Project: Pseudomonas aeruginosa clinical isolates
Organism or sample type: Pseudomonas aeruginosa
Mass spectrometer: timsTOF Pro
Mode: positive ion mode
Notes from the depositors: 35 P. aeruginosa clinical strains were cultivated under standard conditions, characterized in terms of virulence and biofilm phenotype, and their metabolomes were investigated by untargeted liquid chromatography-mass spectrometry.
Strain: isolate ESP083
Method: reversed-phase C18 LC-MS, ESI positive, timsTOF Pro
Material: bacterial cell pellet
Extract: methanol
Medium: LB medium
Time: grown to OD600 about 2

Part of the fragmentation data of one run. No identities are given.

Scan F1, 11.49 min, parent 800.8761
MZ = 86.096 87.054 110.072 342.179 229.121 211.144 136.077 766.512 244.090 101.072 540.301 183.147 727.202 343.184 749.611 70.064 704.370 749.211 784.767 84.043 129.103 658.354 605.825 606.328 106.049 114.054 489.717 72.080 235.117 330.188 727.377 421.215 667.742 84.086 156.085 186.129
Int. = 100.0 42.5 29.2 24.7 22.3 20.8 20.5 19.9 17.5 16.9 16.9 16.0 16.0 15.7 15.7 15.4 15.4 15.1 15.1 14.8 14.8 14.8 14.2 14.2 13.9 13.9 13.9 13.3 13.3 13.3 13.0 12.6 12.6 12.3 12.3 12.3

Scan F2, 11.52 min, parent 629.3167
MZ = 70.064 230.113 255.112 227.116 162.094 380.160 229.155 365.216 147.080 207.050 229.134 72.080 183.149 116.074 142.083 325.124 284.113 71.069 308.162 283.108 224.082 583.110 192.075 289.154 496.206 609.331 244.129 366.184 553.259 622.753 501.276 158.062 207.124 214.161 218.028 261.163
Int. = 100.0 71.8 32.7 25.9 21.2 19.8 14.4 12.1 11.5 10.8 10.2 10.0 9.8 9.6 9.3 9.1 8.7 8.5 8.5 8.3 7.6 7.6 7.4 7.4 7.2 7.2 7.0 6.6 6.6 6.6 6.4 6.2 6.2 6.2 6.2 6.2

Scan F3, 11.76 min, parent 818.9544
MZ = 70.064 344.182 710.416 227.102 183.150 163.063 247.126 310.208 245.130 712.431 239.135 198.123 611.357 340.202 808.867 814.820 306.146 380.193 158.044 817.452 120.081 120.986 428.278 730.054 86.095 171.150 653.791 714.342 760.428 809.426 346.205 367.225 684.297 816.878 302.149 407.032
Int. = 100.0 32.0 26.5 21.0 19.2 17.9 16.8 16.8 16.1 14.8 14.1 13.7 13.7 13.1 13.1 13.1 12.0 12.0 11.7 11.7 11.3 11.3 11.3 11.3 11.0 11.0 11.0 11.0 11.0 11.0 10.7 10.3 10.3 10.3 10.0 10.0

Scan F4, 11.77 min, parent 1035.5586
MZ = 245.112 70.064 930.006 583.321 827.424 638.354 1032.593 473.294 1033.614 828.422 639.347 930.506 933.522 130.050 931.005 682.384 409.241 541.320 537.305 363.083 848.450 245.135 119.083 620.336 247.120 343.181 1016.886 472.292 308.199 978.993 1035.550 101.073 829.430 935.520 518.287 198.088
Int. = 100.0 38.5 34.7 29.6 29.6 21.4 20.2 19.1 19.1 18.1 17.9 17.3 17.3 16.3 15.3 14.8 14.3 14.0 13.8 13.3 13.3 13.0 12.8 12.8 12.2 12.0 11.5 11.2 10.7 10.7 10.7 10.5 10.5 10.5 9.9 9.7

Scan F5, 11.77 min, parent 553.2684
MZ = 70.064 136.075 448.199 359.205 539.280 539.773 527.295 261.123 398.665 417.712 349.151 496.727 540.758 245.128 71.067 480.239 116.073 230.081 282.957 320.148 423.693 490.766 424.191 466.238 149.058 117.074 118.063 350.121 216.097 229.155 423.243 471.740 113.073 289.122 431.715 479.735
Int. = 100.0 52.3 26.3 21.7 20.0 16.3 15.1 14.6 13.7 13.4 13.1 12.6 12.3 12.0 11.4 11.4 11.1 11.1 10.3 10.3 10.3 10.0 9.7 9.7 9.4 9.1 9.1 9.1 8.9 8.3 8.3 8.3 8.0 8.0 8.0 8.0

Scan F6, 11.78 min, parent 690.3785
MZ = 70.064 245.114 102.055 246.117 467.277 314.136 101.069 517.311 368.205 55.056 467.769 342.185 672.813 327.698 537.306 468.278 486.273 561.242 391.236 405.705 457.223 597.278 120.084 584.322 536.755 472.297 561.264 244.126 622.217 303.150 234.114 314.189 333.683 609.768 126.053 216.133
Int. = 100.0 34.7 29.4 27.7 25.2 24.8 23.8 23.8 20.2 18.1 18.1 17.4 17.0 16.3 16.3 15.6 15.2 15.2 14.9 14.9 14.5 14.5 14.2 14.2 13.8 13.5 13.5 13.1 12.8 12.4 12.1 12.1 11.7 11.7 11.3 11.3

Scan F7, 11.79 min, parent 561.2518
MZ = 561.252 525.758 70.064 229.151 517.765 526.234 545.248 309.153 126.053 389.179 475.721 211.053 476.230 280.125 371.667 417.142 59.048 426.181 375.175 526.758 145.046 252.102 263.137 403.136 530.203 113.083 390.803 547.249 559.309 179.013 286.130 86.096 360.167 488.723 272.133 295.141
Int. = 100.0 14.0 13.5 13.3 12.2 12.2 11.5 11.2 10.5 9.9 9.7 9.4 9.4 9.2 9.2 9.2 8.9 8.9 8.7 8.7 8.4 8.4 8.4 8.4 8.4 8.2 8.2 8.2 8.2 7.9 7.9 7.7 7.7 7.7 7.4 7.4

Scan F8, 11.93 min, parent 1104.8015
MZ = 1104.799 86.096 177.088 217.139 245.133 197.129 169.132 171.119 293.077 84.043 70.065 1042.087 1093.970 1098.790 1098.237 355.231 101.071 1082.802 572.537 1031.137 1091.556 760.379 1093.162 1102.798 511.759 721.870 986.467 1034.816
Int. = 100.0 25.8 20.7 19.2 13.8 11.8 11.4 10.3 9.3 8.6 8.3 8.3 8.3 8.3 8.2 7.9 7.3 7.3 7.0 6.9 6.9 6.8 6.8 6.8 6.6 6.5 6.5 6.5

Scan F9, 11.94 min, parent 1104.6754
MZ = 1104.679 217.137 177.088 86.096 72.079 101.072 373.206 215.138 1093.664 84.047 104.054 1093.299 131.115 201.084 685.861 963.118 443.199 245.131 1097.071 1103.036 173.118 1102.316 708.832 156.953 697.818 1075.337
Int. = 100.0 31.0 24.3 21.0 19.7 19.7 12.2 10.7 10.5 10.3 9.9 9.9 9.8 9.7 9.3 9.1 8.6 8.2 7.7 7.4 7.2 7.0 6.8 6.6 6.6 6.5

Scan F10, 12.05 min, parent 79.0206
MZ = 63.997 79.021 61.010 62.018 48.974 46.994 62.989 64.997 60.974
Int. = 100.0 36.9 16.7 5.3 5.0 3.7 3.2 3.0 2.1

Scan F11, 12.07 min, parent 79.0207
MZ = 63.997 79.021 62.018 61.010 46.994 62.989 48.973 60.479 67.993 65.477 64.974
Int. = 100.0 52.9 10.3 5.8 5.5 5.5 4.5 3.1 3.0 2.1 2.0

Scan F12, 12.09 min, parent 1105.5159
MZ = 1105.515 86.096 217.136 708.377 1095.575 1097.076 534.767 177.086 702.815 541.278 977.763 1028.931 948.809 834.762 853.659 999.017 101.069 87.056 485.271 725.378 129.106 429.264 991.455 1057.059 172.118 1084.416 242.146 867.741 983.427 102.055 232.165 1057.029 1098.032 86.105 199.109 201.088
Int. = 100.0 27.7 21.9 17.3 16.8 15.3 14.2 13.7 13.2 13.0 12.7 12.2 12.0 11.5 11.5 11.5 11.2 10.9 10.9 10.9 10.4 10.4 10.4 10.4 9.9 9.9 9.7 9.7 9.7 9.4 9.4 9.4 9.4 9.2 9.2 9.2

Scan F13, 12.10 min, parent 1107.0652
MZ = 1105.518 1107.074 410.883 802.741 1035.032 1066.236 1031.803 955.114 144.065 87.058 815.912 456.172 335.185 183.114 777.913 870.413 482.273 1054.193 181.065 217.142 796.077 949.950 153.066 635.385 562.300 764.318 812.675 1058.044 1062.139 1030.444 141.105 243.131 738.330 768.382 852.348 927.493
Int. = 100.0 87.9 57.2 40.6 39.8 39.8 33.8 33.1 32.3 31.6 30.8 30.1 29.3 28.6 27.8 27.8 26.3 26.3 25.6 25.6 25.6 25.6 24.8 24.8 24.1 24.1 24.1 24.1 24.1 23.3 22.5 22.5 22.5 21.8 21.8 21.8

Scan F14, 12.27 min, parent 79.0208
MZ = 63.997 79.020 61.010 46.993 62.989 74.484 60.482 60.973 48.972
Int. = 100.0 57.2 16.6 6.5 2.7 2.7 2.6 2.4 2.1

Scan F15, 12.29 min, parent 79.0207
MZ = 63.997 79.021 61.011 46.994 62.016 76.484 64.970 50.973 62.989 48.973
Int. = 100.0 61.6 13.4 12.0 7.6 4.7 3.3 2.9 2.8 2.0

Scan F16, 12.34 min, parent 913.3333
MZ = 468.167 369.063 469.169 343.084 370.066 470.174 70.064 84.082 344.085 215.135 89.074 138.127 101.076
Int. = 100.0 49.1 23.9 11.9 11.7 7.3 4.8 3.2 2.9 2.6 2.2 2.2 2.0

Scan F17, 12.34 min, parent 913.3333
MZ = 468.167 369.063 469.169 343.081 470.170 370.063 86.095 344.087
Int. = 100.0 45.5 25.8 9.9 6.5 5.3 3.2 2.2

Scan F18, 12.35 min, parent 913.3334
MZ = 468.167 369.063 469.170 343.083 370.064 470.165 371.060
Int. = 100.0 43.6 22.9 12.2 8.2 4.3 2.2

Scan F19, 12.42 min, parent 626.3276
MZ = 70.065 188.045 211.144 183.149 273.136 301.129 326.207 116.071 398.185 160.051 229.155 212.148 184.149 189.047 511.262 71.068 117.073 230.156 86.098 274.132 206.058 136.075 81.068 302.131 161.052 80.949 498.174 129.103 131.080 191.064 217.072 106.040 118.040 205.074 190.024 327.203
Int. = 100.0 81.6 65.1 40.9 26.4 24.6 19.2 19.1 19.1 9.0 8.4 6.3 6.0 5.8 5.6 5.5 5.4 5.1 5.0 5.0 4.7 4.6 4.5 4.4 4.2 3.9 3.9 3.7 3.7 3.6 3.6 3.5 3.5 3.4 3.3 3.3

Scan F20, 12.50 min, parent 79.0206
MZ = 63.997 79.021 46.994 62.019 62.989 61.010 48.973 67.994 76.997 68.499 45.986 69.481 65.478 50.972 51.474 76.020
Int. = 100.0 43.8 13.5 8.0 5.4 4.9 3.2 2.9 2.5 2.3 2.3 2.3 2.2 2.1 2.1 2.1

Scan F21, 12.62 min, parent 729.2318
MZ = 70.980 223.045 499.145 500.151 193.033 517.153 518.154 275.066 104.053 221.027 519.154 269.048 628.331 224.014 613.630 133.099 136.061 242.028 56.975 70.066 213.998 314.133 225.056 460.167 676.379 209.024 129.104 239.042 259.064 210.037 479.145 183.147 241.053 289.042 324.134 705.881
Int. = 100.0 80.0 71.9 53.9 50.0 44.8 44.8 37.7 25.8 23.9 22.9 20.6 14.8 14.5 14.5 13.9 13.2 13.2 12.9 12.9 12.9 12.9 12.6 12.6 12.6 12.3 11.9 11.9 11.6 11.0 11.0 10.0 10.0 10.0 10.0 10.0

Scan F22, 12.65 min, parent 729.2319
MZ = 499.142 517.154 70.980 193.030 500.144 518.152 72.080 275.064 241.051 406.122 223.041 269.049 56.965 170.073 498.586 225.057 288.089 86.101 288.070 351.136 518.125 95.084 167.017 136.075 268.998 195.049 619.308 217.037 183.012 91.054 239.040 120.929 221.024 464.183 483.167 501.141
Int. = 100.0 88.1 42.9 33.6 25.0 23.4 22.8 20.2 18.9 16.0 15.7 15.4 14.1 13.8 13.8 13.5 12.5 12.2 12.2 12.2 11.9 11.5 11.5 11.2 10.9 10.6 10.6 9.9 9.6 9.3 9.3 9.0 9.0 9.0 9.0 9.0

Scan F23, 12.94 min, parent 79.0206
MZ = 63.997 79.021 62.018 61.010 46.994 62.989 77.038 60.481 60.986
Int. = 100.0 47.9 11.0 9.2 4.8 4.2 3.1 2.3 2.3

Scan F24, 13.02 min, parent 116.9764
MZ = 72.080 55.054 74.931
Int. = 100.0 13.0 12.4

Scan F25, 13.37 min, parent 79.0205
MZ = 63.997 79.021 61.010 62.018 62.990 65.479 49.499 48.974 60.481 46.993 47.967
Int. = 100.0 52.9 14.3 12.9 7.2 6.1 3.5 3.2 2.5 2.1 2.0

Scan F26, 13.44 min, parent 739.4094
MZ = 70.064 229.155 188.045 160.051 164.009 86.099 183.146 136.061 230.150 273.136 55.053 206.058 398.178 697.462 474.280 85.101 231.124 301.077 301.131 725.637 274.133 120.045 302.129 412.900 120.969 629.994 211.145 273.078 347.151 425.269 267.869 348.794 439.293 490.313 423.095 399.187
Int. = 100.0 78.2 69.6 30.4 19.6 18.8 18.8 17.5 15.3 15.1 12.6 12.6 12.4 12.4 11.6 11.3 10.5 10.2 10.2 10.2 9.9 9.7 8.3 8.3 8.1 7.8 7.5 7.3 7.3 7.3 7.0 7.0 7.0 7.0 6.7 6.5

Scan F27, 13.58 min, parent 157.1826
MZ = 72.080 72.987 72.937 55.053 88.993 57.069 54.034 143.072 53.002 76.997 55.934 60.984 60.043 71.929 116.052 154.039 112.041 130.061 120.940 105.044 122.933
Int. = 100.0 26.8 22.5 12.8 11.0 10.3 9.5 9.3 8.3 8.1 7.9 7.7 7.1 6.5 6.3 5.7 5.5 5.1 4.9 4.3 3.7

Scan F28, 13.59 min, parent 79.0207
MZ = 63.997 79.020 62.989 46.994 65.478 48.974 59.977 76.998
Int. = 100.0 24.5 16.2 12.8 9.7 9.3 6.8 5.8

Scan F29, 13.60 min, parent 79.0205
MZ = 63.997 79.021 62.018 61.011 62.990 48.974 60.481 65.000 57.935
Int. = 100.0 59.8 13.3 10.4 5.9 5.6 4.9 2.8 2.6

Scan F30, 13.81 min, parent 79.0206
MZ = 63.997 79.021 48.974 59.977 61.010 65.479 64.974 62.019 62.990 46.995 55.933
Int. = 100.0 32.3 11.3 9.9 7.6 7.3 5.8 5.6 5.2 4.0 3.5

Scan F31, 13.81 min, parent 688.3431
MZ = 211.144 105.033 250.061 363.143 183.149 70.064 335.150 116.070 251.062 222.066 268.071 335.133 326.208 365.158 336.156 461.197 86.096 77.037 103.074 106.036 460.197 166.960 332.190 519.229 130.046 264.853 552.607 68.047 71.066 184.152 558.254 205.131 82.944 688.340 195.060 313.167
Int. = 100.0 92.7 83.5 71.1 70.5 68.1 65.1 35.5 30.8 30.0 21.6 20.3 17.6 12.4 11.1 10.5 9.6 9.0 8.3 8.1 8.1 7.9 7.7 7.7 7.5 7.3 7.3 7.1 7.1 6.9 6.6 6.4 6.2 6.2 6.0 6.0

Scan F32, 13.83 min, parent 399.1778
MZ = 399.180 183.065 389.151 384.153 109.101 133.103 188.052 70.063 164.073 118.920 81.069 198.092 279.160 318.842 371.179 319.071 165.132 284.205 172.078 101.002 270.149 380.931 366.141 90.978 389.178 162.014
Int. = 100.0 10.1 9.9 9.0 7.3 6.9 6.9 6.6 6.6 6.2 6.0 6.0 5.8 5.8 5.8 5.2 4.9 4.9 4.3 3.9 3.9 3.7 3.6 3.4 3.2 2.8

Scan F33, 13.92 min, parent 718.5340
MZ = 577.519 578.522 57.069 579.524 69.069 97.101 71.085 239.238 81.068 55.053 85.100 86.095 79.054 123.118 67.053 109.103 308.305 87.098 198.088 313.271 605.274 137.134 167.118 132.990 184.981 539.235 155.012 530.316 80.948 102.055 109.064 257.245 282.283 226.949 365.875 580.528
Int. = 100.0 49.5 12.7 10.2 10.1 8.8 7.4 6.5 5.8 5.7 5.7 5.3 4.9 4.6 4.2 3.5 3.5 3.4 3.4 3.4 3.4 3.3 3.3 3.1 3.1 3.1 3.0 3.0 2.8 2.8 2.8 2.8 2.4 2.3 2.3 2.3

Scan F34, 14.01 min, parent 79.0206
MZ = 63.997 79.020 48.974 46.994 62.989 62.018 55.981
Int. = 100.0 27.7 12.0 10.0 9.7 5.6 5.5

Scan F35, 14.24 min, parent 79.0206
MZ = 63.997 79.021 61.010 62.989 46.994 62.017 72.488 64.996
Int. = 100.0 63.6 14.7 8.9 6.2 6.2 4.2 2.9

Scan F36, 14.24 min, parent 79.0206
MZ = 63.997 79.021 61.010 62.018 46.994 62.989 58.986 48.973 72.937
Int. = 100.0 69.3 21.6 21.3 15.6 6.8 4.4 2.3 2.0

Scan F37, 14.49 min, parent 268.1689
MZ = 268.168 69.069 210.093 81.069 78.034 170.059 105.047 199.097 196.072 177.038 105.033 145.048 168.082 97.967 151.147 129.990 184.077 161.133 159.073 238.099 185.078
Int. = 100.0 25.7 21.9 20.5 19.4 15.6 15.3 15.3 13.9 13.2 12.8 12.5 12.5 12.2 10.8 10.1 9.4 8.7 8.3 7.6 7.3

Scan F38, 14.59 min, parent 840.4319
MZ = 261.077 229.155 70.064 402.156 374.163 118.039 233.081 612.289 229.105 230.159 289.077 705.494 281.094 80.945 232.072 211.144 216.059 168.993 246.992 403.156 404.160 646.235 375.162 439.289 697.272 257.104 168.011 675.747 90.976 653.851 71.069 465.799 675.242 158.968 279.085 136.062
Int. = 100.0 72.3 31.1 20.4 19.2 17.8 13.3 13.0 11.8 11.8 11.4 11.1 10.0 9.5 9.5 9.0 8.8 8.5 8.5 8.3 8.1 8.1 7.8 7.8 7.8 7.6 7.3 7.3 6.9 6.9 6.6 6.6 6.6 6.4 5.9 5.7

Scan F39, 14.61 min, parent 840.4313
MZ = 229.154 261.078 374.162 402.156 70.064 262.081 403.164 439.289 86.099 212.146 71.069 393.288 183.150 187.065 233.083 375.165 436.719 235.060 120.069 234.072 230.150 499.201 619.108 778.462 342.239 232.077 376.168 463.212 703.912 88.977 308.203 436.974 444.016 289.074 584.293 591.873
Int. = 100.0 69.9 61.2 46.5 28.4 23.1 20.2 16.7 14.7 12.7 11.2 10.7 9.9 9.7 9.5 9.2 9.2 9.0 8.5 8.2 7.5 7.2 7.2 7.2 6.7 6.2 6.2 6.2 6.2 6.0 5.7 5.5 5.5 5.2 5.2 5.2

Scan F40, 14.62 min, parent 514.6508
MZ = 136.062 81.069 109.100 238.930 300.886 220.920 71.087 95.050 95.089 114.039 90.975 202.908 225.107 137.064 279.945 55.053 332.893 159.054 342.014 425.140 223.974 257.998 262.913 351.077 282.872 194.961 72.089 262.978 298.877 366.207 318.898 456.169 429.979 455.092 248.116 140.953
Int. = 100.0 29.8 21.9 19.6 18.9 17.4 17.0 15.1 15.1 14.7 13.6 13.6 13.2 12.8 12.8 12.1 12.1 11.7 11.7 11.7 11.3 11.3 11.3 11.3 10.9 10.6 9.8 9.8 9.4 9.1 8.7 8.7 8.3 8.3 7.9 7.2
